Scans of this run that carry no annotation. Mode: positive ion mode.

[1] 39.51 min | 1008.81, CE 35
- Dominant (above 60% of base peak): 810.579,956.313,985.785
- Major (25-60%): 811.566,917.163,920.052,923.425,924.574,928.640,945.727,960.413,962.667,968.249,976.179,979.412,990.191,992.654
- Minor (5-25%): 860.026,871.617,894.461,899.739,909.195,951.831,966.373,981.549,982.578,984.855,987.618

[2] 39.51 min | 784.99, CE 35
- Dominant (above 60% of base peak): 406.037,767.417
- Major (25-60%): 643.359,684.733,713.312,739.351,745.402,755.146,760.042,764.876,765.959,769.231,772.733,774.023,774.806
- Minor (5-25%): 462.930,550.383,659.195,699.404,725.787,731.549,734.425,742.359,750.476,760.990,762.365,770.498,771.794

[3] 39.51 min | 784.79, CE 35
- Dominant (above 60% of base peak): 734.352,766.214,767.178
- Major (25-60%): 405.822,406.429,550.682,630.423,667.646,683.673,739.713,744.996,745.693,753.048,760.555,763.722,765.110,768.992,770.096,772.433,774.295,775.461
- Minor (5-25%): 444.444,660.236,713.577,717.365,754.830,758.552,761.514

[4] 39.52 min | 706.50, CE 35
- Dominant (above 60% of base peak): 695.106
- Major (25-60%): 691.839,692.939,694.386
- Minor (5-25%): 405.858,550.457,675.464,682.598,690.808

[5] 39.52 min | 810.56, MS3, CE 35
- Dominant (above 60% of base peak): 697.659
- Major (25-60%): 516.225,679.387,792.562,793.439
- Minor (5-25%): 239.166,275.377,285.049,295.345,360.181,361.337,402.441,434.477,499.727,510.112,518.339,520.589,522.484,619.549,651.150,663.038,747.688,750.937,765.435
- Trace (below 5%): 474.504,550.438,612.125,651.908

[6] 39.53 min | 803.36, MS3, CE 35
- Dominant (above 60% of base peak): 372.149,465.922

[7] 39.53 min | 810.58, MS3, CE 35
- Dominant (above 60% of base peak): 516.601,697.410
- Major (25-60%): 679.783
- Minor (5-25%): 261.091,403.406,593.369,651.543,698.629,792.516

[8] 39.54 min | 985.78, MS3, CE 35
- Dominant (above 60% of base peak): 480.792,531.351,665.517,850.231,928.061

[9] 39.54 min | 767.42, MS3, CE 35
- Dominant (above 60% of base peak): 392.729,636.270

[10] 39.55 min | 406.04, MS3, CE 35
- Dominant (above 60% of base peak): 233.475,261.213,340.140,349.284
- Major (25-60%): 360.039

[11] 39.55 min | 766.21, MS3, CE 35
- Dominant (above 60% of base peak): 659.624
- Minor (5-25%): 345.069,563.707,661.389

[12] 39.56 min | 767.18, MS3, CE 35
- Dominant (above 60% of base peak): 744.166,752.771
- Major (25-60%): 546.440
- Minor (5-25%): 519.705,585.701,615.174,667.760,681.320,749.943,750.647

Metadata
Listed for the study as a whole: food metagenome, blank sample
MS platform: LTQ-FT (Thermo Fisher Scientific)
Run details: food: Cheese (Parmesan); organism: food metagenome
Project: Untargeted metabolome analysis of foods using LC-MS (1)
